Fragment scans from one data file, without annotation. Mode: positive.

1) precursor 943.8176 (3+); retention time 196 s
mz 197.129 intensity 42
mz 199.107 intensity 72
mz 226.119 intensity 100
mz 227.101 intensity 81
mz 235.118 intensity 46
mz 243.135 intensity 53
mz 272.161 intensity 52
mz 301.039 intensity 99
mz 323.170 intensity 41
mz 893.427 intensity 42

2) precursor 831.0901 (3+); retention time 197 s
mz 183.149 intensity 52
mz 185.094 intensity 99
mz 195.112 intensity 80
mz 226.119 intensity 69
mz 227.104 intensity 81
mz 260.162 intensity 77
mz 298.177 intensity 53
mz 324.158 intensity 58
mz 444.240 intensity 100
mz 836.422 intensity 56

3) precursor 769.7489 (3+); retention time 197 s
mz 185.092 intensity 41
mz 200.140 intensity 25
mz 213.086 intensity 100
mz 226.156 intensity 65
mz 270.105 intensity 22
mz 284.124 intensity 21
mz 301.044 intensity 21
mz 728.434 intensity 20
mz 812.416 intensity 35
mz 911.470 intensity 29

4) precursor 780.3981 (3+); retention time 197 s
mz 183.149 intensity 99
mz 185.094 intensity 63
mz 197.128 intensity 49
mz 199.107 intensity 67
mz 213.089 intensity 54
mz 226.119 intensity 90
mz 227.104 intensity 62
mz 284.124 intensity 57
mz 301.050 intensity 100
mz 1512.613 intensity 49

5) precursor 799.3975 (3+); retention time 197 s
mz 185.091 intensity 45
mz 186.125 intensity 47
mz 201.122 intensity 85
mz 213.086 intensity 100
mz 227.101 intensity 62
mz 283.175 intensity 44
mz 284.124 intensity 45
mz 301.022 intensity 53
mz 369.175 intensity 49
mz 426.194 intensity 50

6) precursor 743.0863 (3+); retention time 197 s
mz 183.149 intensity 71
mz 187.071 intensity 56
mz 199.107 intensity 79
mz 209.090 intensity 30
mz 211.145 intensity 60
mz 226.118 intensity 38
mz 227.104 intensity 82
mz 302.134 intensity 100
mz 324.228 intensity 22
mz 828.378 intensity 22

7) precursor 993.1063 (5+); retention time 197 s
mz 344.133 intensity 100
mz 346.164 intensity 67
mz 544.205 intensity 76
mz 689.679 intensity 54
mz 772.391 intensity 57
mz 804.417 intensity 56
mz 936.462 intensity 60
mz 2134.117 intensity 63
mz 3784.657 intensity 59
mz 4318.638 intensity 66

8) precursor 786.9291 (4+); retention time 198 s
mz 226.155 intensity 26
mz 243.086 intensity 10
mz 250.094 intensity 10
mz 257.103 intensity 37
mz 286.176 intensity 10
mz 348.072 intensity 100
mz 349.072 intensity 11
mz 422.078 intensity 41
mz 439.101 intensity 20
mz 470.049 intensity 30

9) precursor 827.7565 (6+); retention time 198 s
mz 344.126 intensity 100
mz 355.157 intensity 57
mz 442.227 intensity 68
mz 497.234 intensity 63
mz 544.205 intensity 71
mz 585.259 intensity 50
mz 769.633 intensity 48
mz 822.397 intensity 54
mz 831.407 intensity 68
mz 869.439 intensity 60

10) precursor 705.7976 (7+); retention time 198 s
mz 569.255 intensity 100
mz 707.375 intensity 56
mz 719.402 intensity 42
mz 848.444 intensity 41
mz 886.360 intensity 65
mz 887.948 intensity 74
mz 888.460 intensity 62
mz 888.972 intensity 47
mz 963.490 intensity 44
mz 976.527 intensity 45

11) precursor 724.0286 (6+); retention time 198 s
mz 298.138 intensity 54
mz 301.016 intensity 46
mz 301.055 intensity 36
mz 330.129 intensity 100
mz 369.175 intensity 43
mz 427.178 intensity 35
mz 827.458 intensity 28
mz 911.411 intensity 31
mz 955.545 intensity 49
mz 1070.578 intensity 33

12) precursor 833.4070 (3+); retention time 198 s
mz 212.104 intensity 50
mz 229.083 intensity 60
mz 231.061 intensity 58
mz 301.027 intensity 47
mz 344.109 intensity 100
mz 415.145 intensity 58
mz 472.169 intensity 90
mz 885.963 intensity 45
mz 942.489 intensity 48
mz 942.987 intensity 74

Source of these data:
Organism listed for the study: Rattus norvegicus
MS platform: Thermo Q Exactive HF-X Orbitrap
This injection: method: positive ion mode, reversed phase HSS T3; chromatography: Reversed phase; ACQUITY UPLC HSS T3 (100 x 2.1mm,1.8um); material: Rat H9C2 cell line
Project: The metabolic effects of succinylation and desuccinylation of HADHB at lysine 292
